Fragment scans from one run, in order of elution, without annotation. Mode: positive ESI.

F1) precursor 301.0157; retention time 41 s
[
223.0563; 19
222.0596; 8
221.0584; 62
220.0467; 5
219.0432; 11
206.0289; 5
205.0351; 3
204.0331; 13
203.1389; 3
187.1300; 3
187.0921; 12
186.0898; 100
185.0827; 50
184.0756; 6
171.0593; 3
170.0720; 6
169.0633; 11
159.0786; 8
158.0721; 3
136.0753; 2
108.0684; 20
107.0602; 17
]

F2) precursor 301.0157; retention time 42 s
[
223.0559; 20
222.0611; 8
221.0590; 66
220.0469; 3
219.0424; 13
206.0289; 6
205.0340; 4
204.0317; 30
203.1448; 4
187.0966; 5
186.0897; 100
185.0821; 52
183.1104; 3
170.0694; 9
169.0629; 13
168.0574; 3
159.0761; 4
158.0735; 3
132.1003; 3
130.0614; 4
108.0678; 29
107.0605; 16
]

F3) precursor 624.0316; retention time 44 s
[
624.0333; 3
622.0298; 100
558.0173; 4
540.0068; 14
477.9889; 5
475.9931; 4
455.9888; 4
415.9733; 4
413.9792; 2
393.9720; 4
331.9518; 3
]

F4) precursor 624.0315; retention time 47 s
[
624.0311; 2
622.0291; 100
558.0161; 6
541.0070; 2
540.0050; 15
477.9880; 6
475.9935; 4
455.9851; 3
415.9734; 3
393.9717; 3
]

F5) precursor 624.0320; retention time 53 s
[
624.0320; 3
622.0290; 100
558.0156; 6
541.0071; 3
540.0052; 13
477.9887; 7
475.9932; 4
455.9886; 4
413.9753; 2
393.9707; 5
351.9582; 2
]

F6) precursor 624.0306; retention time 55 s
[
622.0291; 100
558.0162; 5
540.0047; 11
477.9885; 6
475.9936; 3
455.9873; 3
415.9701; 3
393.9709; 4
]

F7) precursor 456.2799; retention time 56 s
[
357.0870; 12
326.1998; 11
302.9910; 12
276.0588; 11
269.0266; 11
257.1306; 12
246.1362; 16
245.1328; 22
244.1285; 100
243.9923; 11
227.0780; 11
213.1599; 17
211.0739; 12
188.1148; 11
185.1634; 16
184.0186; 13
147.0756; 32
138.0542; 14
136.0845; 11
134.0470; 14
115.9831; 14
115.0887; 14
]

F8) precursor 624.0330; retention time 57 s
[
624.0339; 3
622.0286; 100
558.0184; 6
540.0045; 16
477.9890; 5
475.9924; 3
455.9872; 3
413.9752; 3
393.9680; 4
331.9556; 2
]

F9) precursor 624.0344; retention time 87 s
[
624.0361; 3
622.0294; 100
558.0157; 5
541.0060; 3
540.0053; 15
477.9883; 6
475.9925; 4
455.9876; 3
415.9702; 3
413.9768; 2
393.9713; 3
331.9542; 3
]

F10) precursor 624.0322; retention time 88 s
[
624.0325; 3
622.0288; 100
558.0164; 4
541.0078; 2
540.0051; 16
477.9896; 7
475.9947; 4
455.9868; 3
415.9731; 3
413.9771; 3
393.9710; 4
351.9590; 2
331.9542; 3
]

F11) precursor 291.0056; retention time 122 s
[
242.0139; 15
240.0127; 10
232.0086; 16
230.0484; 13
224.0001; 44
208.0318; 18
205.9890; 100
203.9933; 12
196.0061; 23
192.0801; 11
191.0296; 10
187.9777; 11
181.9885; 14
177.9942; 10
160.0417; 13
151.9979; 10
147.9829; 12
135.0940; 14
132.0482; 14
131.9741; 18
116.0553; 10
115.9609; 13
]

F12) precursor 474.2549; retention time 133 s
[
337.2191; 14
329.1799; 21
315.1681; 14
297.1571; 14
287.1402; 23
286.1395; 100
268.1635; 12
244.0930; 38
227.1037; 13
216.0976; 24
198.0885; 19
190.1242; 14
189.1233; 34
187.1041; 14
187.0704; 21
173.0557; 18
172.1152; 13
171.1125; 43
160.0789; 13
159.0759; 50
143.1191; 20
118.0853; 15
]

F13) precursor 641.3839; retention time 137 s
[
641.3848; 100
427.2544; 22
411.2377; 14
410.2303; 45
400.2121; 8
382.2382; 29
365.2065; 10
329.1743; 18
314.2202; 9
313.2164; 29
312.1448; 11
299.1644; 12
295.2060; 11
295.1198; 13
269.1545; 27
266.1847; 9
224.1717; 12
216.1347; 17
215.1347; 54
185.1232; 9
153.0971; 8
129.0990; 14
]

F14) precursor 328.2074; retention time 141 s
[
230.1460; 22
229.1444; 100
215.1283; 29
199.0971; 10
195.1416; 11
187.1414; 9
185.1541; 15
177.0685; 8
175.1118; 21
169.1250; 18
166.0516; 9
165.0446; 9
164.0866; 10
158.0843; 10
156.1085; 13
147.1060; 8
141.0573; 9
136.0679; 30
129.0977; 8
120.0754; 70
113.0658; 9
103.0497; 11
]

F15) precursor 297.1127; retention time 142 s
[
272.1229; 5
224.1044; 5
213.1312; 4
205.0909; 6
203.1070; 7
201.0574; 5
200.1463; 4
199.0491; 5
195.0581; 4
191.0941; 5
166.0570; 4
159.0769; 4
150.0526; 6
141.0950; 4
136.0697; 8
129.0977; 8
121.0780; 9
120.0752; 100
120.0502; 5
112.0866; 5
110.0649; 15
103.0492; 23
]

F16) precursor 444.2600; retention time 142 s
[
439.1382; 32
409.0838; 20
363.0867; 23
324.1161; 29
279.1227; 100
244.0800; 32
228.1238; 32
227.1618; 22
215.1286; 47
211.0949; 26
201.1154; 23
195.0787; 47
194.0704; 22
189.0751; 26
187.0664; 20
164.1091; 25
147.0689; 23
141.0961; 21
136.0685; 25
129.0955; 31
129.0604; 23
110.0657; 42
]

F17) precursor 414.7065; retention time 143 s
[
397.0823; 19
379.0737; 26
357.2350; 14
249.0715; 17
229.1075; 14
227.0937; 18
215.1296; 28
202.1143; 15
201.1122; 100
187.0989; 30
187.0615; 19
183.1395; 29
183.1047; 18
158.0912; 20
156.0943; 19
147.1055; 28
141.0947; 23
136.0704; 28
130.0798; 15
129.0950; 22
116.0656; 25
110.0653; 24
]

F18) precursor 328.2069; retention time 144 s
[
323.0791; 5
313.0945; 6
296.1118; 6
230.1484; 6
229.1430; 27
216.1293; 6
215.1291; 100
214.0905; 5
211.1367; 7
197.1185; 9
185.1561; 7
183.1405; 11
181.0524; 5
180.0524; 5
175.1107; 9
169.1239; 7
151.0803; 5
136.0697; 9
136.0418; 5
129.0963; 13
120.0761; 6
110.0658; 10
]

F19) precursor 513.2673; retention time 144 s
[
496.2368; 3
411.1597; 4
329.1584; 7
312.1326; 6
311.1495; 3
299.1499; 8
296.1102; 4
295.1078; 22
294.1258; 3
270.1276; 2
253.0993; 7
225.1083; 8
216.1270; 11
215.1238; 100
212.0880; 3
195.0637; 2
186.1173; 2
185.1153; 19
184.0960; 4
169.1218; 4
167.0699; 5
157.1219; 18
]

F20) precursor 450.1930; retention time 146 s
[
412.1355; 62
355.1183; 66
315.1291; 73
301.1156; 38
284.0932; 78
266.0819; 69
263.1064; 41
240.1080; 48
231.1415; 34
227.0759; 70
199.0855; 37
195.0904; 36
183.0920; 40
155.0633; 100
141.0843; 35
136.0583; 50
132.0877; 58
129.0862; 89
129.0494; 39
127.0705; 68
102.0434; 34
101.0590; 46
]

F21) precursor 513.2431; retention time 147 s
[
329.1422; 12
299.1367; 10
295.0945; 19
286.1397; 9
279.0992; 10
229.1251; 16
225.0965; 12
216.1169; 15
215.1134; 100
213.1064; 12
213.0752; 9
187.0843; 14
185.1072; 22
184.0850; 12
169.1161; 9
169.0394; 11
165.0343; 11
159.0951; 14
141.0476; 9
136.0579; 31
130.0328; 11
120.0665; 9
]

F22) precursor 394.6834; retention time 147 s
[
393.1636; 92
357.1713; 16
301.0789; 16
300.0722; 25
295.1287; 16
279.1027; 22
240.0601; 31
238.0999; 17
237.0965; 86
217.0700; 16
216.0629; 32
209.0692; 18
200.1145; 23
195.0898; 17
192.0787; 24
186.0682; 19
183.0905; 20
182.1071; 19
174.0713; 18
136.0606; 100
129.0874; 41
120.0673; 32
]

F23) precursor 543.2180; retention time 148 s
[
522.2172; 3
510.1454; 13
482.1529; 6
440.1187; 4
439.1161; 26
393.1868; 5
337.1744; 4
336.1717; 21
324.0995; 8
322.1195; 4
318.1637; 5
306.0906; 5
302.0699; 4
280.1108; 15
279.1082; 100
265.1043; 4
237.1125; 6
195.0694; 14
182.0642; 4
171.1331; 3
166.0450; 3
110.0610; 44
]

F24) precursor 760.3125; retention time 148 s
[
760.3105; 24
644.2432; 9
643.2432; 20
602.2564; 10
572.2122; 21
474.2093; 24
457.1972; 14
414.1587; 10
400.1816; 30
397.1354; 15
372.1895; 10
357.1427; 15
288.1109; 10
287.1083; 100
286.1132; 14
242.1262; 11
214.1347; 9
200.0845; 10
176.0858; 11
159.0611; 27
131.0688; 11
101.0613; 33
]

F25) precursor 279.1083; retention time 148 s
[
243.0527; 2
198.0356; 2
132.0921; 2
121.0724; 16
120.0696; 100
103.0447; 19
]

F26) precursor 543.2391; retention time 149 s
[
522.2371; 9
511.1703; 6
510.1658; 13
482.1708; 7
440.1360; 6
439.1343; 27
393.2021; 9
336.1846; 27
324.1125; 11
322.1309; 5
318.1763; 5
306.1028; 6
302.0822; 5
280.1229; 17
279.1192; 100
265.1164; 6
237.1237; 6
195.0776; 19
171.1388; 5
138.0585; 7
136.0689; 5
110.0658; 46
]

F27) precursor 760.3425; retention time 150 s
[
760.3433; 25
643.2687; 12
625.2556; 12
602.2766; 11
572.2377; 27
555.2169; 12
474.2290; 17
400.2003; 36
397.1488; 14
372.2048; 11
357.1545; 14
299.1241; 11
297.1020; 11
288.1241; 21
287.1190; 100
286.1246; 24
259.1248; 11
242.1349; 11
200.0915; 15
176.0924; 12
159.0690; 21
101.0657; 19
]

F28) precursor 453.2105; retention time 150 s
[
318.1293; 6
265.1397; 25
235.0955; 6
219.1369; 4
215.1249; 5
208.1038; 4
207.1013; 30
189.0788; 13
187.1375; 3
187.0967; 3
172.0681; 5
171.0673; 9
162.0825; 3
161.0831; 23
144.0733; 3
143.0751; 5
136.0677; 6
127.0437; 6
121.0774; 7
120.0744; 100
116.0645; 11
103.0476; 4
]

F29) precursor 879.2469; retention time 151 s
[
879.2450; 51
863.2271; 20
862.2220; 39
816.2215; 19
749.1606; 30
748.1648; 87
731.1392; 45
634.1478; 23
633.1471; 52
616.1235; 23
588.1315; 37
519.1155; 70
491.1231; 19
462.1036; 95
435.1112; 21
434.1110; 100
362.1203; 18
361.1204; 89
290.0887; 30
287.0694; 17
256.1049; 40
230.0560; 40
]

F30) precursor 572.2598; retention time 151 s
[
502.2225; 13
478.2211; 15
436.2100; 9
341.1503; 15
325.1169; 13
307.1107; 13
273.0931; 13
269.0984; 15
252.0739; 9
250.1360; 9
249.1364; 45
247.0838; 8
240.1465; 12
224.0820; 10
216.0751; 11
183.1312; 20
175.1015; 12
155.0668; 20
137.0658; 12
136.0625; 100
129.0897; 14
127.0738; 11
]

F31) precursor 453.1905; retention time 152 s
[
451.1699; 16
393.1664; 8
318.1137; 9
265.1298; 12
244.1397; 9
235.0841; 14
229.1324; 11
219.1292; 11
215.1164; 9
207.0927; 26
189.0720; 14
171.0611; 10
161.0762; 13
157.0824; 9
156.0579; 8
144.0669; 15
136.0618; 32
129.0915; 12
121.0721; 13
120.0696; 100
110.0593; 10
103.0456; 11
]

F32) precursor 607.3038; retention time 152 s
[
607.3036; 5
492.2516; 3
396.2182; 5
395.2146; 28
393.1996; 4
367.2230; 12
312.1532; 5
297.1623; 17
296.1593; 83
268.1675; 3
214.0992; 10
213.0962; 100
201.0983; 3
199.1172; 3
198.1068; 11
197.1035; 74
173.1058; 3
171.1270; 3
170.1151; 3
169.1120; 35
136.0579; 3
116.0563; 5
]

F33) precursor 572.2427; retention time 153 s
[
341.1404; 24
325.1132; 20
279.0975; 49
249.1274; 25
247.0798; 23
244.0959; 23
229.0857; 21
228.1038; 19
223.0775; 22
220.1176; 21
215.1124; 43
209.0640; 17
201.0974; 17
200.1133; 28
199.1517; 17
197.1057; 23
187.0826; 25
183.1256; 18
175.0961; 37
172.0498; 22
136.0584; 100
129.0854; 31
]

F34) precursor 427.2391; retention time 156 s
[
427.2377; 3
310.1757; 4
304.0770; 3
274.0935; 5
273.0892; 32
255.0803; 10
229.1273; 5
217.1279; 13
215.1122; 17
213.1322; 10
212.1202; 5
211.1188; 47
201.0986; 4
185.1417; 18
184.1298; 13
183.1268; 100
169.1124; 3
143.0997; 3
136.0584; 4
132.0661; 4
120.0661; 8
104.0385; 3
]

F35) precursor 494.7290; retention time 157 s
[
458.2044; 8
440.1970; 6
345.1348; 7
327.1277; 5
313.1499; 3
244.1000; 8
242.1210; 6
226.0912; 9
217.0557; 4
214.1287; 3
209.0660; 3
203.1146; 3
201.0990; 10
197.1412; 3
197.1044; 5
195.0896; 5
174.1104; 6
173.1078; 100
159.0938; 3
136.0594; 3
129.0867; 39
128.0917; 5
]

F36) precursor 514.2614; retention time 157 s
[
310.1753; 5
300.1554; 7
216.1152; 2
215.1137; 11
211.1184; 3
198.1070; 3
197.1043; 22
188.0878; 9
187.1205; 8
187.0855; 100
183.1272; 3
142.1061; 2
136.0596; 3
]

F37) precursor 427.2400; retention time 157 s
[
427.2445; 8
274.0905; 20
273.0907; 65
255.0842; 14
233.1000; 10
229.1277; 13
217.1281; 17
215.1136; 20
213.1344; 20
211.1187; 60
199.1559; 11
187.1217; 10
185.1436; 23
184.1291; 17
183.1270; 100
181.0377; 11
173.1075; 10
169.1146; 19
157.1145; 9
138.0747; 10
136.0577; 17
120.0657; 24
]

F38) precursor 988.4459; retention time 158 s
[
988.4445; 100
899.4086; 25
786.3369; 13
759.3065; 11
659.2980; 19
658.2956; 29
640.2961; 12
572.3143; 13
545.2272; 12
531.1913; 10
498.1888; 12
441.1898; 12
400.1487; 11
345.1339; 21
327.1312; 11
263.1038; 11
243.1380; 11
231.0681; 20
229.1255; 16
201.0969; 16
186.0528; 11
129.0879; 13
]

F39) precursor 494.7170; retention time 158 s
[
458.1929; 10
440.1867; 8
345.1286; 6
339.1546; 6
327.1175; 9
313.1401; 5
244.0944; 8
242.1153; 5
229.1214; 5
226.0852; 10
225.0909; 5
214.1245; 6
201.0948; 17
197.1014; 7
195.0842; 5
174.1067; 7
173.1037; 100
136.0563; 16
129.0839; 51
128.0892; 8
120.0630; 11
110.0577; 5
]

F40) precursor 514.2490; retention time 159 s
[
310.1671; 6
300.1486; 6
295.1205; 4
247.0764; 5
229.1202; 11
223.0755; 5
215.1075; 11
201.0951; 6
199.1504; 4
198.1013; 6
197.1001; 28
188.0835; 9
187.1162; 14
187.0812; 100
183.1208; 4
173.1035; 5
171.0881; 5
169.1093; 5
142.1021; 5
136.0560; 23
129.0832; 4
120.0630; 4
]

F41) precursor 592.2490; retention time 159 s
[
367.1128; 5
366.1125; 31
348.1021; 6
314.1619; 5
280.0956; 13
279.0935; 100
229.1216; 5
227.1417; 20
215.1082; 11
201.0950; 6
199.1522; 27
187.0808; 8
187.0469; 5
186.0662; 6
185.1359; 7
185.0658; 20
182.0541; 9
159.0886; 5
157.0746; 26
136.0555; 16
129.0843; 5
120.0640; 9
]

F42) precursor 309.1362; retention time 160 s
[
147.0209; 3
146.0966; 9
137.0592; 11
136.0559; 100
120.0647; 4
120.0373; 3
119.0321; 21
118.0486; 2
107.0347; 3
91.0412; 11
]

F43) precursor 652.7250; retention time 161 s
[
471.1479; 33
444.2528; 55
434.0870; 32
414.1342; 29
373.2262; 59
362.1006; 26
361.1015; 73
343.1083; 26
290.0761; 58
260.1585; 100
256.0914; 59
229.0821; 24
202.0521; 27
199.1516; 32
185.1043; 26
171.0894; 27
161.0145; 26
157.0371; 51
147.0913; 89
130.0658; 48
129.0839; 25
120.0629; 27
]

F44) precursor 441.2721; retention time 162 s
[
230.1408; 3
229.1365; 18
227.1578; 3
216.1251; 12
215.1219; 100
211.1272; 2
199.1649; 12
185.1486; 4
183.1340; 4
180.0850; 2
169.1208; 6
120.0710; 6
]

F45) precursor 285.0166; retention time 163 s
[
158.0046; 3
157.0114; 5
156.0088; 93
132.0111; 3
130.0144; 13
109.0451; 5
108.0428; 100
92.0478; 16
]

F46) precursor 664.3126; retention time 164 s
[
513.2513; 30
366.1595; 21
346.1180; 38
313.1079; 20
279.1281; 100
259.0869; 30
243.1293; 27
217.0769; 42
215.1350; 22
202.0782; 62
189.0833; 32
185.1236; 31
175.1167; 25
174.0843; 79
159.0884; 21
157.1304; 22
157.0576; 43
129.0627; 23
126.0529; 28
120.0780; 34
115.0477; 20
110.0687; 94
]

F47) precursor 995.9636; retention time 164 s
[
995.9620; 45
957.4291; 10
956.4281; 15
923.9396; 20
923.4398; 51
922.9351; 71
922.4352; 81
889.4407; 12
888.4399; 18
820.8967; 10
770.3674; 14
769.3649; 38
768.3622; 100
720.3021; 14
671.3088; 14
573.2360; 16
513.2537; 10
460.1586; 32
331.1197; 19
204.0813; 15
202.0781; 16
126.0523; 12
]

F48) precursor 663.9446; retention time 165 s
[
366.1410; 46
331.1007; 36
284.9998; 45
280.1163; 41
279.1475; 36
279.1182; 92
259.0759; 34
247.1267; 46
243.1141; 34
233.1481; 62
217.0665; 44
202.0672; 64
201.1100; 37
183.1355; 40
175.1042; 30
174.0746; 78
159.0804; 72
157.1227; 32
136.0637; 47
126.0464; 49
120.0723; 64
110.0633; 100
]

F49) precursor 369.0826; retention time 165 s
[
369.0815; 13
353.0761; 4
352.1246; 2
352.0763; 11
351.0730; 66
334.0657; 16
333.0640; 100
305.0698; 3
289.0795; 4
277.0811; 2
212.1151; 3
180.0888; 2
177.0911; 7
169.0610; 2
166.0735; 3
124.0633; 2
121.0768; 2
120.0726; 24
]

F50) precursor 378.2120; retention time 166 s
[
279.1505; 7
265.1315; 5
233.1468; 8
229.1391; 8
221.1115; 5
219.1337; 20
217.1209; 24
213.1443; 6
186.1537; 5
185.1525; 45
180.0881; 11
176.0948; 6
173.1163; 5
172.1038; 14
169.1214; 6
166.0747; 9
132.0942; 6
124.1035; 5
121.0748; 9
120.0725; 100
104.0450; 8
103.0465; 6
]

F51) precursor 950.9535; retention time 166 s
[
901.9343; 18
574.1628; 18
573.1658; 21
460.0976; 50
384.1421; 17
346.0721; 23
331.0744; 39
313.0699; 41
259.0549; 18
247.0927; 39
217.0478; 17
205.0576; 16
204.0576; 48
202.0513; 100
189.0563; 16
174.0617; 88
157.0371; 46
138.0344; 27
132.0816; 23
126.0361; 39
110.0548; 32
102.0400; 17
]

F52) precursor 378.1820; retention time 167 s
[
378.1776; 4
303.1251; 7
279.1268; 11
233.1299; 9
231.1389; 4
229.1212; 7
221.0916; 7
219.1163; 26
217.1022; 15
213.1268; 5
185.1366; 29
180.0749; 25
172.0898; 12
169.1101; 5
166.0624; 7
159.0670; 5
136.0586; 6
132.0814; 4
121.0666; 7
120.0629; 100
104.0384; 5
103.0385; 4
]

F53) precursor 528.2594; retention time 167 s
[
512.2166; 3
511.2135; 4
510.2093; 14
430.2698; 5
413.2635; 3
412.2553; 8
314.1596; 7
310.1658; 5
230.1267; 3
229.1210; 9
215.1077; 17
211.1111; 4
202.0968; 13
201.0932; 100
199.1502; 4
197.0987; 19
187.1163; 5
180.0762; 5
173.1039; 6
169.1086; 6
136.0542; 6
120.0628; 8
]

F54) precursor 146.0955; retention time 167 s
[
129.0239; 5
128.9675; 5
121.9465; 7
119.0477; 14
118.8952; 5
118.0477; 67
117.0400; 100
116.0279; 5
105.9420; 6
102.0123; 6
96.0280; 8
92.0423; 7
91.0415; 34
89.0241; 6
]

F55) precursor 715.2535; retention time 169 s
[
584.1882; 17
471.1260; 34
454.0999; 20
443.1353; 21
426.1120; 19
400.1032; 33
374.1689; 23
372.1128; 23
358.0645; 18
355.0893; 27
288.0441; 21
287.0407; 100
270.0192; 20
261.1076; 55
245.0824; 15
244.0806; 60
233.1191; 23
201.0831; 15
185.0917; 16
172.0373; 23
157.1011; 19
147.0459; 17
]

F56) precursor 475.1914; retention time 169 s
[
376.1426; 4
247.0939; 2
230.1090; 11
229.1069; 100
220.1042; 3
219.1026; 16
217.0875; 2
183.1100; 5
121.0587; 2
120.0556; 27
]

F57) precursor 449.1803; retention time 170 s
[
279.1103; 10
272.1172; 14
265.0996; 26
255.0919; 9
245.0730; 7
186.0895; 8
185.1260; 8
185.0898; 78
180.0641; 16
173.0894; 6
170.0229; 15
166.0523; 30
160.0579; 6
159.0587; 25
158.1009; 15
157.1007; 100
147.0436; 7
138.0657; 6
133.0552; 7
132.0528; 9
120.0547; 20
110.0477; 7
]

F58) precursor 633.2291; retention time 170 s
[
631.1946; 56
630.6944; 40
630.1979; 68
437.1428; 39
374.1007; 36
335.0663; 82
302.0988; 38
239.0968; 32
229.1051; 58
228.0836; 34
221.0900; 43
215.0950; 40
201.0814; 36
200.0969; 39
195.0830; 31
187.0674; 37
177.0730; 95
155.0380; 40
136.0458; 57
133.0567; 100
129.0752; 33
111.0202; 38
]

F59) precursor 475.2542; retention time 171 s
[
376.1927; 3
265.1326; 2
247.1254; 4
230.1393; 11
229.1368; 100
220.1352; 3
219.1322; 13
217.1168; 3
185.1503; 3
183.1349; 2
121.0739; 3
120.0713; 36
]

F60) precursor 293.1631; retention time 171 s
[
146.1060; 11
121.0740; 10
120.0715; 100
103.0463; 16
]

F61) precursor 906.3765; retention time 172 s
[
798.3477; 19
544.1986; 28
531.2335; 21
530.2374; 23
529.2322; 100
512.2128; 17
432.1919; 17
413.1682; 18
412.1657; 42
303.0904; 18
302.0901; 38
301.1404; 23
284.1166; 43
274.0973; 31
256.1255; 25
246.1265; 35
229.1001; 36
228.1152; 56
199.1291; 17
171.1356; 42
159.0777; 20
130.0549; 30
]

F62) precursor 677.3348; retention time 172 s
[
675.3014; 24
674.8020; 20
674.3027; 59
653.2864; 18
481.2204; 22
419.2007; 17
287.1222; 27
239.1232; 17
229.1381; 29
215.1218; 22
201.1062; 24
195.1034; 18
185.1133; 18
180.0901; 22
178.0994; 17
177.0970; 35
175.0828; 18
159.0776; 31
137.0459; 20
136.0659; 21
133.0753; 100
120.0690; 17
]

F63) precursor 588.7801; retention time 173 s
[
490.1474; 25
462.1546; 26
434.1549; 62
361.1580; 100
330.0959; 24
300.1581; 32
290.1183; 46
287.1028; 32
256.1307; 57
245.1880; 84
230.0793; 30
229.1552; 23
227.1769; 33
199.1829; 27
185.1307; 43
180.1037; 34
171.1157; 29
157.1346; 65
157.0607; 31
136.0768; 24
132.1035; 81
120.0815; 33
]

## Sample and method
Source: Homo sapiens
Acquired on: maXis
Preparation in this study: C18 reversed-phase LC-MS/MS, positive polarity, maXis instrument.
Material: stool
Clinical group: inflammatory bowel disease
Method: C18 LC-MS/MS, positive mode, maXis
Project: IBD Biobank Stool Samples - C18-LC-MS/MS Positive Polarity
